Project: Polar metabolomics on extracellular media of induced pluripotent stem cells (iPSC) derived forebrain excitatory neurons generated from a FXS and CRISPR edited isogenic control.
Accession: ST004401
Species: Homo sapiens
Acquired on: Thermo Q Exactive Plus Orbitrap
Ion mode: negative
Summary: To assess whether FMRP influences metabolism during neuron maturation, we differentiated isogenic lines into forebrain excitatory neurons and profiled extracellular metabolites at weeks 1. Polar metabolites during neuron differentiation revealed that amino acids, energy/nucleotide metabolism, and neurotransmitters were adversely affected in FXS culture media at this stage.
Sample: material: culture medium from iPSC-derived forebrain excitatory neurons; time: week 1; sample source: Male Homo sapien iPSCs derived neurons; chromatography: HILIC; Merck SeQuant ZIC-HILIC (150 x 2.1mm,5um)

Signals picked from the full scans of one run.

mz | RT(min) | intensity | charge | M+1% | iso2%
134.046 | 0.16 | 5.5e5 | - | - | -
94.979 | 0.33 | 8.0e5 | - | - | -
134.046 | 0.35 | 5.6e5 | - | - | -
166.053 | 0.40 | 1.3e6 | - | - | -
166.053 | 0.54 | 1.3e6 | - | - | -
134.046 | 0.67 | 5.1e5 | - | - | -
121.051 | 0.74 | 1.5e6 | - | - | -
134.035 | 0.74 | 1.3e6 | - | - | -
117.020 | 0.74 | 2.7e5 | - | - | -
166.053 | 0.76 | 1.4e6 | - | - | -
123.055 | 0.79 | 8.6e5 | - | - | -
106.040 | 0.91 | 1.7e7 | - | - | -
107.035 | 0.91 | 7.6e6 | - | - | -
91.029 | 0.91 | 2.1e6 | - | - | -
121.051 | 0.91 | 1.5e6 | - | - | -
82.028 | 0.91 | 1.4e6 | - | - | -
134.035 | 0.91 | 1.4e6 | - | - | -
148.051 | 0.91 | 1.4e6 | - | - | -
123.055 | 0.91 | 9.2e5 | - | - | -
95.024 | 0.91 | 5.4e5 | - | - | -
94.003 | 0.91 | 3.5e5 | - | - | -
117.020 | 0.91 | 2.9e5 | - | - | -
94.979 | 0.93 | 7.9e5 | - | - | -
121.051 | 1.03 | 1.3e6 | - | - | -
123.055 | 1.03 | 7.8e5 | - | - | -
134.046 | 1.05 | 4.9e5 | - | - | -
94.979 | 1.08 | 7.4e5 | - | - | -
166.053 | 1.17 | 1.3e6 | - | - | -
82.028 | 1.20 | 1.1e6 | - | - | -
166.053 | 1.34 | 1.4e6 | - | - | -
106.040 | 1.37 | 1.2e7 | - | - | -
83.024 | 1.37 | 3.1e6 | - | - | -
91.029 | 1.37 | 1.7e6 | - | - | -
94.979 | 1.37 | 7.4e5 | - | - | -
121.051 | 1.39 | 1.1e6 | - | - | -
106.040 | 1.51 | 1.2e7 | - | - | -
116.927 | 1.59 | 4.6e5 | - | - | -
83.024 | 1.61 | 2.7e6 | - | - | -
166.053 | 1.68 | 1.3e6 | - | - | -
121.051 | 1.83 | 1.3e6 | - | - | -
82.028 | 1.83 | 1.3e6 | - | - | -
166.053 | 1.83 | 1.2e6 | - | - | -
91.029 | 1.85 | 1.8e6 | - | - | -
309.174 | 1.88 | 2.8e5 | 1 | 13 | -
265.148 | 1.90 | 7.2e6 | 1 | 12 | 4
297.153 | 1.91 | 8.1e5 | 1 | 19 | 2
311.169 | 1.91 | 4.7e5 | 1 | 17 | 6
106.040 | 2.00 | 1.4e7 | - | - | -
83.024 | 2.00 | 3.4e6 | - | - | -
145.051 | 2.00 | 2.9e6 | - | - | -
123.055 | 2.00 | 7.6e5 | - | - | -
374.245 | 2.00 | 7.5e5 | 1 | 23 | 3
248.080 | 2.00 | 4.4e5 | 2 | 24 | -
117.020 | 2.00 | 3.0e5 | - | - | -
107.035 | 2.02 | 6.8e6 | - | - | -
227.201 | 2.02 | 5.9e5 | - | - | -
236.096 | 2.02 | 4.6e5 | 1 | 12 | 8
199.170 | 2.05 | 9.8e5 | - | - | -
87.043 | 2.09 | 3.4e5 | - | - | -
468.455 | 2.10 | 5.6e5 | - | - | -
467.811 | 2.10 | 5.2e5 | - | - | -
937.267 | 2.12 | 2.0e7 | 1 | 44 | 13
134.046 | 2.12 | 2.9e6 | - | - | -
174.980 | 2.12 | 1.1e6 | - | - | -
117.033 | 2.12 | 1.1e6 | - | - | -
104.143 | 2.12 | 8.9e5 | - | - | -
78.958 | 2.12 | 8.8e5 | - | - | -
233.561 | 2.12 | 7.7e5 | - | - | -
171.138 | 2.12 | 6.0e5 | - | - | -
87.041 | 2.12 | 2.9e5 | - | - | -
104.141 | 2.12 | 2.8e5 | - | - | -
78.956 | 2.12 | 2.7e5 | - | - | -
468.129 | 2.12 | 5.2e8 | 1 | 22 | 3
467.802 | 2.12 | 7.3e5 | 1 | 18 | -
500.118 | 2.12 | 7.1e5 | - | - | -
468.448 | 2.12 | 5.3e5 | - | - | -
499.110 | 2.12 | 5.1e5 | - | - | -
552.113 | 2.12 | 3.7e5 | 1 | 33 | -
420.068 | 2.12 | 3.1e5 | - | - | -
467.796 | 2.14 | 4.1e5 | 1 | 32 | -
143.107 | 2.16 | 1.1e6 | - | - | -
468.234 | 2.16 | 3.8e5 | - | - | -
157.122 | 2.19 | 2.6e6 | 1 | 13 | -
106.040 | 2.21 | 1.6e7 | - | - | -
132.056 | 2.21 | 3.8e6 | - | - | -
204.089 | 2.21 | 2.1e6 | - | - | -
130.040 | 2.21 | 1.6e6 | 1 | 8 | -
120.056 | 2.21 | 1.5e6 | - | - | -
118.040 | 2.21 | 1.5e6 | - | - | -
134.035 | 2.21 | 1.2e6 | - | - | -
173.046 | 2.21 | 5.2e5 | - | - | -
116.024 | 2.21 | 4.2e5 | - | - | -
210.078 | 2.21 | 4.1e5 | - | - | -
158.046 | 2.21 | 3.6e5 | - | - | -
228.089 | 2.21 | 3.3e5 | - | - | -
200.094 | 2.21 | 3.2e5 | - | - | -
185.083 | 2.21 | 3.2e5 | - | - | -
143.107 | 2.26 | 1.2e7 | 1 | 9 | -
87.044 | 2.26 | 1.8e6 | - | - | -
83.024 | 2.28 | 2.7e6 | - | - | -
